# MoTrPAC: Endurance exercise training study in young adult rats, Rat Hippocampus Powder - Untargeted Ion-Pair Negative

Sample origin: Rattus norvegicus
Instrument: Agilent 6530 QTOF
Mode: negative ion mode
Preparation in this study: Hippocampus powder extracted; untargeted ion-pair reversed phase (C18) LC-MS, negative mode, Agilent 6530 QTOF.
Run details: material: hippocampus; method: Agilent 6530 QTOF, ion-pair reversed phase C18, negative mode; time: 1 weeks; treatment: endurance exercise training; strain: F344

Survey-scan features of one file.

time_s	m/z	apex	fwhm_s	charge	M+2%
632	695.282	3.0e3	7	1	-
632	671.205	1.7e3	4	-	-
632	1194.140	1.3e3	6	-	-
632	721.299	1.1e3	4	-	-
632	731.074	1.1e3	9	-	-
632	1172.163	1.1e3	5	-	-
632	174.042	1.0e3	6	-	-
633	991.082	3.9e3	5	1	-
633	795.260	3.6e3	6	1	22
633	830.189	3.0e3	5	-	-
633	874.151	2.3e3	5	-	-
633	937.149	2.0e3	6	-	-
633	506.026	2.0e3	6	1	-
633	1022.132	1.3e3	4	-	-
633	959.135	1.0e3	6	-	-
634	509.140	3.9e3	7	1	-
634	569.027	3.2e3	7	1	-
634	654.003	3.1e3	6	1	-
634	798.236	2.3e3	6	1	-
634	1013.061	2.1e3	6	-	-
634	1081.380	2.0e3	5	-	-
634	1035.039	1.5e3	6	-	-
634	591.142	1.5e3	9	1	-
634	588.034	1.2e3	5	-	-
634	653.233	1.2e3	5	-	-
634	883.210	1.2e3	5	-	-
635	515.090	2.1e3	7	-	-
635	665.155	1.3e3	14	-	-
635	1040.039	1.3e3	16	1	-
635	738.981	1.2e3	7	-	-
635	600.067	1.2e3	6	-	-
635	877.262	1.2e3	7	-	-
635	1056.988	1.1e3	7	-	-
635	675.985	1.1e3	5	-	-
636	512.115	1.7e3	8	-	-
636	597.092	1.1e3	6	-	-
636	685.046	1.0e3	6	-	-
636	594.117	9.9e2	8	-	-
637	1086.063	1.3e3	7	-	-
637	347.148	1.1e3	8	-	-
637	316.921	9.7e2	6	-	-
638	622.990	4.1e3	7	-	-
638	792.945	2.5e3	5	-	-
638	707.971	2.2e3	7	-	-
638	685.985	1.8e3	5	-	-
638	1130.026	1.2e3	4	-	-
639	708.124	4.6e3	7	1	-
639	877.925	1.6e3	6	-	-
639	771.115	1.5e3	8	1	-
639	878.078	1.1e3	7	-	-
640	793.099	1.8e3	7	1	-
640	645.010	1.1e3	10	-	-
641	847.136	1.4e3	7	-	-
642	521.984	2.9e3	15	-	-
642	533.173	1.5e3	6	-	-
642	910.112	1.0e3	7	-	-
642	1061.066	9.6e2	4	-	-
643	828.113	3.0e3	6	1	-
643	1057.152	2.1e3	7	1	39
643	976.088	1.4e3	7	-	-
643	1142.129	1.3e3	5	1	-
643	913.089	1.1e3	8	-	-
643	497.066	9.9e2	8	-	-
644	1035.173	3.0e3	7	1	22
644	891.109	2.6e3	7	1	-
644	869.124	2.1e3	7	1	-
644	771.070	1.1e3	7	-	-
645	463.113	1.4e3	6	-	-
646	621.038	2.6e3	8	1	-
646	1096.579	1.1e3	7	1	-
647	1127.201	1.3e3	6	-	-
647	482.963	1.2e3	9	-	-
647	936.971	9.7e2	9	-	-
648	638.030	2.7e3	7	1	-
648	427.024	1.3e3	11	-	-
649	302.052	3.7e3	7	1	-
649	1028.146	2.6e3	5	1	-
649	1050.130	2.2e3	4	1	-
649	729.061	2.1e3	6	-	-
649	432.126	2.1e3	6	-	-
649	1170.106	1.4e3	5	-	-
649	751.042	1.1e3	4	-	-
649	1072.111	1.1e3	5	-	-
650	1192.090	4.5e3	5	1	-
650	1006.167	3.6e3	5	1	-
650	342.044	2.3e3	9	-	-
651	755.075	2.4e3	8	1	-
651	914.986	1.8e3	10	-	-
651	419.988	1.8e3	6	-	-
651	827.061	1.3e3	8	-	-
651	879.969	1.1e3	5	-	-
652	893.003	4.3e3	8	1	-
653	1065.898	1.2e3	7	-	-
653	587.980	1.0e3	7	-	-
654	739.202	1.8e3	8	-	-
654	1050.944	1.3e3	7	-	-
654	1087.876	1.2e3	5	-	-
654	561.907	1.1e3	17	-	-
654	621.927	1.1e3	11	-	-
655	612.948	3.6e3	8	-	-
655	1078.930	3.1e3	7	1	14
655	549.953	2.3e3	10	-	-
655	1100.911	1.6e3	7	1	-
655	719.906	1.3e3	11	-	-
655	728.155	1.3e3	7	-	-
655	603.957	1.2e3	7	-	-
655	1122.894	1.2e3	6	-	-
656	634.931	1.7e3	10	-	-
656	804.884	1.2e3	9	-	-
657	885.111	1.5e3	8	1	-
658	674.028	2.2e3	7	-	-
658	768.181	1.4e3	7	-	-
661	662.217	1.0e3	6	-	-
671	132.924	3.0e3	30	-	-
671	459.195	1.5e3	6	-	-
672	194.989	3.2e3	7	-	-
672	178.978	2.8e3	10	-	-
672	115.921	2.6e3	6	-	-
672	84.991	2.0e3	10	-	-
672	130.993	1.7e3	8	-	-
673	327.196	3.4e3	18	-	-
673	112.986	2.3e3	9	-	-
673	443.183	2.0e3	5	-	-
673	377.190	1.5e3	13	-	-
675	1146.068	2.7e3	11	1	28
675	226.995	2.3e3	9	-	-
675	1168.049	1.4e3	7	1	-
676	1082.167	1.9e3	5	2	-
676	535.085	1.5e3	7	2	-
676	116.928	1.3e3	30	-	-
676	1149.072	1.2e3	9	-	-
676	1131.103	1.2e3	5	1	-
676	1104.149	9.8e2	7	2	-
677	1127.093	2.4e3	8	1	49
677	1093.658	1.9e3	7	-	-
677	241.010	1.5e3	9	-	-
677	838.128	1.4e3	7	1	-
681	59.015	2.2e3	16	-	-
681	999.318	2.0e3	8	1	-
682	982.023	2.4e3	12	-	-
682	908.045	1.5e3	7	1	-
682	1106.279	1.2e3	7	1	-
682	930.027	1.1e3	7	1	-
683	1015.000	1.2e3	8	-	-
683	892.071	1.2e3	7	-	-
683	131.945	1.1e3	27	-	-
683	1084.296	9.7e2	6	-	-
685	161.914	1.1e3	14	-	-
688	830.099	2.8e3	8	1	-
688	100.934	2.0e3	22	-	-
688	937.057	1.1e3	6	1	-
688	852.084	1.1e3	7	1	-
689	984.996	1.2e3	10	-	-
689	913.913	1.1e3	8	2	-
691	339.301	1.3e3	12	-	-
691	910.147	1.2e3	7	-	-
692	399.322	2.7e3	9	-	-
692	372.214	2.6e3	10	-	-
692	402.297	2.0e3	10	1	-
693	366.265	3.8e3	10	1	-
693	612.250	1.7e3	8	-	-
694	395.149	1.3e3	10	-	-
695	373.217	1.2e3	4	-	-
699	477.184	2.6e3	8	1	-
699	168.990	2.3e3	6	-	-
704	201.022	1.0e3	7	-	-
706	996.741	1.9e3	36	-	-
708	259.001	1.4e3	12	-	-
709	357.312	1.4e3	12	-	-
711	485.334	1.3e3	13	1	-
715	339.302	3.8e3	10	1	-
715	244.986	2.2e3	11	-	-
715	401.899	1.6e3	48	-	-
715	180.990	1.4e3	14	-	-
718	276.992	9.9e2	10	-	-
720	343.260	1.8e3	5	-	-
720	1081.719	1.7e3	33	-	-
723	571.853	1.6e3	31	-	-
724	656.832	2.1e3	38	-	-
724	1166.697	1.4e3	34	-	-
726	432.272	3.0e3	10	1	-
726	826.786	2.1e3	19	-	-
726	808.599	1.2e3	20	1	-
727	357.312	1.5e3	7	-	-
728	1141.342	2.3e3	6	1	46
728	741.809	2.2e3	30	-	-
728	911.763	1.9e3	15	-	-
728	316.921	1.7e3	19	-	-
728	1163.323	1.4e3	7	1	-
729	486.876	1.5e3	46	-	-
731	551.032	1.5e3	8	-	-
732	469.030	2.0e3	8	-	-
732	387.027	1.4e3	10	-	-
732	636.014	1.0e3	6	-	-
733	554.006	1.2e3	9	-	-
733	556.978	1.2e3	9	-	-
733	593.017	1.0e3	12	-	-
734	59.015	3.4e3	10	-	-
734	592.954	1.3e3	12	-	-
734	219.978	1.3e3	17	-	-
